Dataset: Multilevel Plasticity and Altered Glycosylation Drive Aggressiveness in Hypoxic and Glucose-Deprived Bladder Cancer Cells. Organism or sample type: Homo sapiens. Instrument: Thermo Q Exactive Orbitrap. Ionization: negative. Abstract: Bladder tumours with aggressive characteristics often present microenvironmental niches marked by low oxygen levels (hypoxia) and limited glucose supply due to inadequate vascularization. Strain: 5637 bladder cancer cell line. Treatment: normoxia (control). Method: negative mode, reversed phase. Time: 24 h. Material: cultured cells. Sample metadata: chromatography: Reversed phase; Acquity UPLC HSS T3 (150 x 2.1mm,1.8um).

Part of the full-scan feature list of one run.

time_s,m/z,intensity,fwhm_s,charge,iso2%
190,308.8865,6.8e4,16,-,-
190,186.8734,6.4e4,17,-,-
190,305.9185,5.7e4,8,-,-
191,228.0250,5.2e5,5,-,-
191,253.0760,1.7e5,8,-,-
191,316.8021,1.7e5,238,-,-
191,229.9644,1.0e5,106,-,-
191,150.9203,8.4e4,27,-,-
191,296.8311,8.0e4,21,-,-
191,172.1420,6.2e4,12,-,-
192,369.8427,8.2e4,30,-,-
194,183.1024,1.3e5,26,-,-
194,193.0503,1.0e5,13,-,-
194,274.8915,8.6e4,31,-,-
194,75.0076,6.2e4,8,-,-
195,173.1180,5.5e5,7,-,-
195,242.0407,3.9e5,5,-,-
195,250.8589,2.2e5,207,-,-
195,246.9269,7.8e4,18,-,-
195,207.9762,6.2e4,10,-,-
195,195.8882,6.2e4,13,-,-
195,341.8374,5.7e4,8,-,-
196,329.1915,1.7e5,5,-,-
196,332.2201,1.5e5,5,-,-
196,283.8762,7.6e4,29,-,-
196,205.9356,7.1e4,25,-,-
196,225.0619,7.0e4,22,-,-
196,191.9234,6.5e4,8,-,-
196,152.8945,6.1e4,26,-,-
197,123.9456,2.7e5,293,-,-
197,174.9682,1.1e5,27,-,-
197,328.8860,1.0e5,162,-,-
197,174.9628,9.5e4,47,-,-
197,252.9973,9.0e4,27,-,-
197,187.0134,7.2e4,10,-,-
197,197.0819,6.4e4,10,-,-
199,155.1072,2.0e5,8,-,-
199,300.8327,1.7e5,220,-,-
199,178.9909,1.2e5,26,-,-
199,368.8442,1.2e5,170,-,-
199,214.8907,1.1e5,18,-,-
199,317.0337,9.9e4,8,-,-
199,148.9424,7.6e4,13,-,-
199,192.9496,7.1e4,42,-,-
200,356.8933,7.6e4,76,-,-
200,159.9816,6.2e4,23,-,-
201,258.1719,2.0e5,7,-,-
201,310.9031,8.0e4,20,-,-
201,134.8744,7.5e4,21,-,-
201,316.8153,7.4e4,13,-,-
203,227.0928,4.3e5,7,-,-
203,335.8630,3.1e5,274,-,-
203,214.8617,8.0e4,30,-,-
203,249.9112,6.4e4,22,-,-
203,187.8689,6.2e4,16,-,-
204,245.0123,2.9e5,9,-,-
204,275.0458,1.9e5,9,-,-
204,317.8232,1.6e5,192,-,-
204,294.1390,1.4e5,5,-,-
204,181.0537,1.3e5,9,-,-
204,252.8302,1.2e5,245,-,-
204,257.1039,1.1e5,5,-,-
204,308.7705,9.6e4,228,-,-
204,285.9094,7.3e4,27,-,-
205,250.9880,1.8e5,8,-,-
205,266.9607,1.6e5,10,-,-
205,155.0708,1.1e5,13,-,-
205,233.0615,1.0e5,7,-,-
205,255.0099,1.0e5,7,-,-
205,311.8711,8.6e4,41,-,-
205,182.9671,7.6e4,35,-,-
205,212.9387,7.0e4,17,-,-
205,169.8736,6.8e4,13,-,-
207,187.8693,6.2e4,22,-,-
208,174.9494,8.1e4,31,-,-
208,387.8431,6.7e4,7,-,-
209,290.8623,1.1e5,180,-,-
209,296.9711,1.0e5,7,-,-
209,397.8569,9.9e4,165,-,-
210,151.0395,4.8e5,16,-,-
210,238.9575,1.4e5,156,-,-
210,280.9988,1.3e5,7,-,-
210,174.9629,1.1e5,112,-,-
210,187.8462,7.4e4,16,-,-
210,75.0076,6.9e4,43,-,-
212,105.9349,2.5e5,322,-,-
212,182.9783,1.6e5,14,-,-
212,156.9388,1.0e5,175,-,-
212,165.9394,7.6e4,54,-,-
212,371.8702,6.2e4,10,-,-
213,380.8669,3.1e5,163,-,-
213,284.9188,1.5e5,180,-,-
213,370.8390,1.3e5,195,-,-
213,242.9169,1.1e5,200,-,-
213,279.8624,1.1e5,203,-,-
213,464.8233,9.5e4,46,-,-
213,212.9581,8.4e4,17,-,-
213,250.9767,7.9e4,9,-,-
214,308.8993,1.7e5,197,-,-
214,328.9199,1.3e5,10,-,-
